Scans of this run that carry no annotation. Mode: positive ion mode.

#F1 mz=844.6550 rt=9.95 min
BEGIN PEAKS
86.097;16%
125.001;8%
184.074;100%
786.604;13%
END PEAKS

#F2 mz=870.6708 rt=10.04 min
BEGIN PEAKS
86.097;17%
125.000;9%
184.074;100%
812.618;17%
813.620;5%
END PEAKS

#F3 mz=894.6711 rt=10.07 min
BEGIN PEAKS
86.097;19%
125.000;8%
184.074;100%
836.618;16%
837.624;5%
END PEAKS

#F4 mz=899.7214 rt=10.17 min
BEGIN PEAKS
86.097;14%
125.000;9%
184.074;100%
812.617;17%
END PEAKS

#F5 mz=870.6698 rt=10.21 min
BEGIN PEAKS
86.097;16%
125.000;9%
184.074;100%
812.618;15%
END PEAKS

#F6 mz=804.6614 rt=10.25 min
BEGIN PEAKS
60.082;4%
86.097;15%
125.000;10%
184.074;100%
413.266;6%
746.606;12%
END PEAKS

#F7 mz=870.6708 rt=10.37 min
BEGIN PEAKS
86.097;19%
125.000;10%
184.074;100%
812.617;16%
813.624;5%
END PEAKS

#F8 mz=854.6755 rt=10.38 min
BEGIN PEAKS
86.097;17%
125.000;7%
184.074;100%
796.623;15%
797.621;4%
END PEAKS

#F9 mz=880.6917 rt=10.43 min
BEGIN PEAKS
86.097;17%
125.000;8%
184.074;100%
822.637;13%
823.640;6%
END PEAKS

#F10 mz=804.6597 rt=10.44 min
BEGIN PEAKS
86.097;18%
92.091;5%
125.000;7%
184.074;100%
413.267;39%
414.271;26%
746.603;12%
747.615;5%
END PEAKS

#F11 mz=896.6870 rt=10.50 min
BEGIN PEAKS
86.097;17%
125.000;9%
184.074;100%
838.633;17%
839.637;5%
END PEAKS

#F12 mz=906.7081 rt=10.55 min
BEGIN PEAKS
86.097;20%
125.001;4%
184.074;100%
848.650;21%
849.666;7%
END PEAKS

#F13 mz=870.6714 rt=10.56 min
BEGIN PEAKS
86.097;22%
125.000;10%
146.982;6%
184.074;100%
812.616;19%
END PEAKS

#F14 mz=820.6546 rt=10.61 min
BEGIN PEAKS
86.097;16%
125.000;7%
184.074;100%
762.602;15%
END PEAKS

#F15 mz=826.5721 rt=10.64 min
BEGIN PEAKS
86.097;30%
125.000;11%
162.956;9%
184.074;100%
185.077;8%
767.498;8%
826.565;14%
END PEAKS

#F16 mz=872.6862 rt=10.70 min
BEGIN PEAKS
86.097;18%
125.000;9%
184.074;100%
185.077;5%
814.633;13%
END PEAKS

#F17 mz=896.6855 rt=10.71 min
BEGIN PEAKS
86.097;17%
125.000;8%
184.074;100%
838.632;17%
839.642;5%
END PEAKS

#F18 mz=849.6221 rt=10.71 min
BEGIN PEAKS
60.082;4%
86.097;27%
125.000;10%
162.956;7%
184.074;100%
185.077;15%
186.078;7%
790.622;7%
849.632;11%
END PEAKS

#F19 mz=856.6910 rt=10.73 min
BEGIN PEAKS
86.097;15%
125.000;9%
184.074;100%
798.638;16%
END PEAKS

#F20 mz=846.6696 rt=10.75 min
BEGIN PEAKS
86.097;22%
125.000;8%
184.074;100%
788.619;11%
END PEAKS

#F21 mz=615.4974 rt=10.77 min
BEGIN PEAKS
59.061;12%
88.113;8%
106.867;5%
305.704;5%
308.364;5%
615.498;100%
END PEAKS

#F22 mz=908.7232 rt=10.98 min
BEGIN PEAKS
86.097;17%
125.000;10%
184.074;100%
850.669;19%
851.670;6%
END PEAKS

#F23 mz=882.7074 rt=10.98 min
BEGIN PEAKS
86.097;16%
125.000;8%
184.074;100%
824.655;15%
825.658;4%
END PEAKS

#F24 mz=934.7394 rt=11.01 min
BEGIN PEAKS
86.097;16%
125.000;9%
184.074;100%
876.684;19%
877.690;6%
END PEAKS

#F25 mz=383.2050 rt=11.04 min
BEGIN PEAKS
55.903;2%
57.071;2%
59.061;11%
88.113;3%
383.205;100%
END PEAKS

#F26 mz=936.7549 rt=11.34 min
BEGIN PEAKS
86.097;18%
125.000;9%
184.074;100%
878.702;21%
879.706;6%
END PEAKS

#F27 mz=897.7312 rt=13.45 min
BEGIN PEAKS
88.113;15%
89.116;2%
366.283;1%
549.471;2%
725.776;2%
769.864;2%
897.732;100%
END PEAKS

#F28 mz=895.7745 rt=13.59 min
BEGIN PEAKS
67.055;8%
69.071;6%
85.101;6%
88.113;10%
92.091;15%
95.086;7%
109.102;6%
212.866;7%
225.041;6%
330.125;5%
361.089;6%
378.098;5%
500.237;5%
895.770;100%
END PEAKS

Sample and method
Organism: Homo sapiens
Preparation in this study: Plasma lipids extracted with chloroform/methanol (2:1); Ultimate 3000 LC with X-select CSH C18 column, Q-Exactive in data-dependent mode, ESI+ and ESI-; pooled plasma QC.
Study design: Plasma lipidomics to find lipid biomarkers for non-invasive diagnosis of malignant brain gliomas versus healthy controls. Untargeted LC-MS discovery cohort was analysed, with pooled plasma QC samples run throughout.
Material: plasma
Extract: chloroform/methanol (2:1)
Method: positive mode (ESI+)
Title: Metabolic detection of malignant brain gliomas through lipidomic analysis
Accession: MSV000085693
